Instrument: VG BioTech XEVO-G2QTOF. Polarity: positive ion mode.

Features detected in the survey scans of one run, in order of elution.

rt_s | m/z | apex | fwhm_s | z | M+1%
678 | 171.149 | 8.4e2 | 15 | - | -
678 | 191.959 | 3.5e2 | 1 | - | -
678 | 295.227 | 3.3e2 | 2 | - | -
678 | 628.500 | 3.1e2 | 2 | - | -
678 | 251.185 | 3.8e2 | 1 | - | -
678 | 182.187 | 3.0e2 | 1 | - | -
679 | 293.213 | 3.1e2 | 2 | - | -
679 | 391.284 | 5.1e2 | 3 | - | -
679 | 236.144 | 6.8e2 | 5 | - | -
679 | 354.403 | 4.7e2 | 1 | - | -
679 | 251.188 | 3.7e2 | 1 | - | -
679 | 234.965 | 5.4e2 | 3 | - | -
680 | 354.420 | 3.2e2 | 1 | - | -
680 | 484.409 | 3.3e2 | 1 | - | -
680 | 279.092 | 3.2e2 | 1 | - | -
680 | 234.968 | 4.1e2 | 1 | - | -
680 | 169.087 | 3.4e2 | 4 | - | -
680 | 142.097 | 4.9e2 | 5 | - | -
681 | 571.337 | 4.7e2 | 1 | - | -
681 | 297.242 | 3.4e2 | 0 | - | -
681 | 234.963 | 7.5e2 | 9 | - | -
681 | 104.107 | 4.6e2 | 2 | - | -
681 | 242.283 | 4.7e2 | 1 | - | -
681 | 354.410 | 7.0e2 | 3 | - | -
681 | 279.235 | 4.8e2 | 1 | - | -
681 | 207.164 | 3.9e2 | 2 | - | -
681 | 516.329 | 3.5e2 | 2 | - | -
681 | 235.178 | 4.1e2 | 1 | - | -
681 | 295.229 | 3.4e2 | 1 | - | -
681 | 254.155 | 4.2e2 | 1 | - | -
681 | 297.245 | 3.3e2 | 1 | - | -
681 | 279.097 | 3.1e2 | 3 | - | -
682 | 391.283 | 3.7e2 | 1 | - | -
682 | 251.184 | 4.3e2 | 2 | 1 | 27
682 | 102.073 | 4.1e2 | 2 | - | -
682 | 235.182 | 3.2e2 | 0 | - | -
682 | 295.225 | 3.5e2 | 1 | - | -
682 | 293.214 | 3.1e2 | 1 | - | -
682 | 571.342 | 4.5e2 | 1 | - | -
682 | 242.285 | 3.3e2 | 3 | - | -
683 | 124.086 | 4.7e2 | 14 | - | -
683 | 153.138 | 8.2e2 | 5 | - | -
683 | 254.153 | 5.0e2 | 2 | 1 | 28
683 | 391.284 | 3.5e2 | 1 | - | -
683 | 207.159 | 4.9e2 | 2 | - | -
683 | 149.024 | 3.1e2 | 1 | - | -
683 | 235.179 | 4.4e2 | 2 | - | -
683 | 124.089 | 3.9e2 | 1 | - | -
684 | 187.127 | 3.2e2 | 1 | - | -
684 | 384.340 | 3.1e2 | 1 | - | -
684 | 182.190 | 3.7e2 | 1 | - | -
684 | 251.186 | 3.7e2 | 1 | - | -
684 | 354.409 | 6.4e2 | 5 | 1 | 33
684 | 384.348 | 4.2e2 | 1 | 1 | 27
684 | 146.980 | 8.4e2 | 10 | - | -
685 | 235.184 | 3.1e2 | 1 | - | -
685 | 242.286 | 3.1e2 | 1 | - | -
685 | 234.960 | 6.1e2 | 1 | - | -
685 | 111.018 | 3.4e2 | 1 | - | -
685 | 207.162 | 6.1e2 | 2 | - | -
685 | 254.157 | 4.7e2 | 2 | - | -
685 | 384.353 | 3.4e2 | 2 | - | -
685 | 295.227 | 3.1e2 | 2 | - | -
687 | 149.024 | 3.4e2 | 2 | - | -
687 | 284.332 | 3.3e2 | 1 | - | -
688 | 254.154 | 5.8e2 | 3 | - | -
688 | 236.963 | 7.8e2 | 10 | - | -
688 | 384.350 | 4.4e2 | 1 | - | -
688 | 251.183 | 3.9e2 | 4 | - | -
688 | 354.405 | 4.7e2 | 2 | - | -
688 | 104.108 | 3.4e2 | 2 | - | -
688 | 251.188 | 3.6e2 | 4 | - | -
688 | 124.087 | 5.4e2 | 5 | - | -
688 | 236.967 | 4.2e2 | 1 | - | -
689 | 236.143 | 8.3e2 | 3 | - | -
689 | 311.315 | 5.6e2 | 2 | - | -
689 | 207.159 | 5.9e2 | 6 | - | -
689 | 338.347 | 5.5e2 | 1 | - | -
690 | 282.299 | 4.3e2 | 2 | - | -
690 | 336.330 | 5.3e2 | 1 | - | -
690 | 242.285 | 4.0e2 | 1 | - | -
690 | 71.086 | 3.9e2 | 2 | - | -
690 | 251.186 | 4.4e2 | 1 | - | -
690 | 876.656 | 3.1e2 | 1 | - | -
690 | 336.326 | 6.9e2 | 2 | - | -
690 | 182.189 | 3.4e2 | 3 | - | -
690 | 429.234 | 6.0e2 | 1 | 1 | 37
690 | 234.963 | 4.8e2 | 2 | - | -
690 | 393.287 | 4.6e2 | 1 | - | -
691 | 207.158 | 4.2e2 | 2 | - | -
691 | 142.098 | 3.5e2 | 1 | - | -
691 | 279.098 | 3.2e2 | 3 | - | -
691 | 876.667 | 4.6e2 | 1 | - | -
691 | 853.583 | 4.0e2 | 1 | 1 | 49
691 | 810.533 | 3.2e2 | 1 | - | -
691 | 371.310 | 3.6e2 | 2 | - | -
692 | 765.528 | 5.9e2 | 1 | - | -
692 | 338.343 | 7.2e2 | 2 | - | -
692 | 187.125 | 3.1e2 | 2 | - | -
692 | 254.149 | 3.7e2 | 1 | - | -
692 | 150.027 | 3.5e2 | 1 | - | -
692 | 897.582 | 3.3e2 | 2 | - | -
692 | 721.476 | 5.3e2 | 1 | - | -
692 | 182.191 | 4.3e2 | 0 | - | -
692 | 700.549 | 7.3e2 | 1 | - | -
692 | 251.187 | 4.6e2 | 2 | - | -
692 | 207.161 | 4.6e2 | 1 | - | -
692 | 833.640 | 4.0e2 | 2 | - | -
692 | 766.537 | 3.5e2 | 1 | - | -
692 | 289.141 | 3.4e2 | 1 | - | -
692 | 245.117 | 3.1e2 | 1 | - | -
693 | 371.317 | 4.8e2 | 3 | - | -
693 | 235.179 | 3.5e2 | 1 | - | -
693 | 810.545 | 6.9e2 | 2 | - | -
693 | 254.158 | 3.9e2 | 1 | - | -
693 | 338.341 | 7.7e2 | 7 | - | -
693 | 854.566 | 4.2e2 | 2 | - | -
693 | 876.667 | 4.0e2 | 1 | - | -
693 | 876.651 | 3.6e2 | 2 | - | -
693 | 767.521 | 3.1e2 | 3 | - | -
693 | 832.637 | 7.7e2 | 1 | - | -
693 | 371.314 | 3.6e2 | 1 | - | -
693 | 745.597 | 5.3e2 | 2 | - | -
693 | 371.307 | 3.1e2 | 1 | - | -
693 | 722.494 | 6.9e2 | 2 | 1 | 51
693 | 207.159 | 4.8e2 | 1 | - | -
694 | 633.424 | 8.2e2 | 1 | - | -
694 | 766.517 | 8.1e2 | 4 | - | -
694 | 657.541 | 7.9e2 | 2 | 1 | 34
694 | 79.020 | 4.9e2 | 1 | - | -
694 | 354.409 | 6.3e2 | 3 | - | -
694 | 281.297 | 5.6e2 | 1 | - | -
694 | 728.579 | 4.7e2 | 4 | - | -
694 | 167.032 | 4.0e2 | 2 | - | -
694 | 235.181 | 3.6e2 | 2 | - | -
694 | 640.543 | 5.5e2 | 2 | - | -
694 | 613.505 | 6.2e2 | 1 | - | -
694 | 810.533 | 4.8e2 | 1 | - | -
694 | 745.608 | 3.3e2 | 1 | - | -
694 | 86.079 | 3.0e2 | 1 | - | -
694 | 832.625 | 5.0e2 | 3 | - | -
694 | 678.463 | 7.0e2 | 1 | - | -
694 | 236.963 | 4.8e2 | 4 | - | -
694 | 640.531 | 4.4e2 | 1 | - | -
694 | 832.659 | 4.3e2 | 1 | - | -
695 | 897.592 | 4.0e2 | 3 | - | -
695 | 685.567 | 3.2e2 | 2 | - | -
695 | 104.106 | 3.1e2 | 1 | - | -
695 | 832.638 | 8.4e2 | 1 | - | -
695 | 789.613 | 5.3e2 | 5 | - | -
695 | 590.427 | 3.1e2 | 1 | - | -
695 | 612.521 | 7.0e2 | 1 | - | -
695 | 810.541 | 5.1e2 | 3 | - | -
695 | 772.614 | 3.8e2 | 2 | - | -
695 | 392.283 | 3.3e2 | 2 | - | -
695 | 571.349 | 3.1e2 | 1 | - | -
695 | 596.510 | 4.4e2 | 1 | - | -
695 | 279.155 | 3.8e2 | 1 | - | -
695 | 254.154 | 5.1e2 | 5 | - | -
695 | 657.534 | 8.3e2 | 2 | - | -
695 | 501.349 | 3.2e2 | 1 | - | -
695 | 613.511 | 6.8e2 | 1 | 1 | 31
695 | 171.146 | 3.3e2 | 1 | - | -
695 | 590.412 | 6.4e2 | 4 | - | -
695 | 569.480 | 4.4e2 | 2 | - | -
696 | 684.565 | 6.4e2 | 3 | - | -
696 | 569.496 | 3.5e2 | 1 | - | -
696 | 640.513 | 3.1e2 | 1 | - | -
696 | 723.483 | 4.3e2 | 2 | - | -
696 | 853.547 | 3.8e2 | 1 | - | -
696 | 596.519 | 3.4e2 | 1 | - | -
696 | 766.523 | 5.5e2 | 1 | 1 | 52
696 | 684.554 | 4.8e2 | 1 | - | -
696 | 419.369 | 3.1e2 | 1 | - | -
696 | 597.517 | 3.0e2 | 1 | - | -
696 | 678.457 | 7.7e2 | 1 | 1 | 52
696 | 480.424 | 7.1e2 | 2 | 1 | 20
696 | 634.435 | 7.0e2 | 3 | - | -
696 | 809.557 | 5.3e2 | 1 | - | -
696 | 242.282 | 3.4e2 | 1 | - | -
696 | 124.087 | 5.5e2 | 7 | - | -
696 | 149.024 | 4.5e2 | 4 | - | -
696 | 463.399 | 3.4e2 | 3 | - | -
696 | 464.426 | 3.3e2 | 1 | - | -
696 | 853.575 | 6.3e2 | 1 | - | -
696 | 251.186 | 4.0e2 | 1 | - | -
696 | 182.190 | 3.9e2 | 3 | - | -
696 | 436.401 | 3.6e2 | 2 | - | -
697 | 788.600 | 8.4e2 | 1 | - | -
697 | 149.019 | 4.2e2 | 1 | - | -
697 | 508.458 | 7.1e2 | 3 | - | -
697 | 281.298 | 4.8e2 | 1 | - | -
697 | 279.095 | 3.5e2 | 1 | - | -
697 | 501.357 | 8.5e2 | 2 | - | -
697 | 722.500 | 7.4e2 | 3 | - | -
697 | 457.333 | 4.3e2 | 2 | - | -
697 | 635.445 | 3.4e2 | 1 | - | -
697 | 545.373 | 6.9e2 | 1 | - | -
697 | 525.453 | 3.7e2 | 2 | - | -
697 | 552.484 | 5.7e2 | 3 | 1 | 37
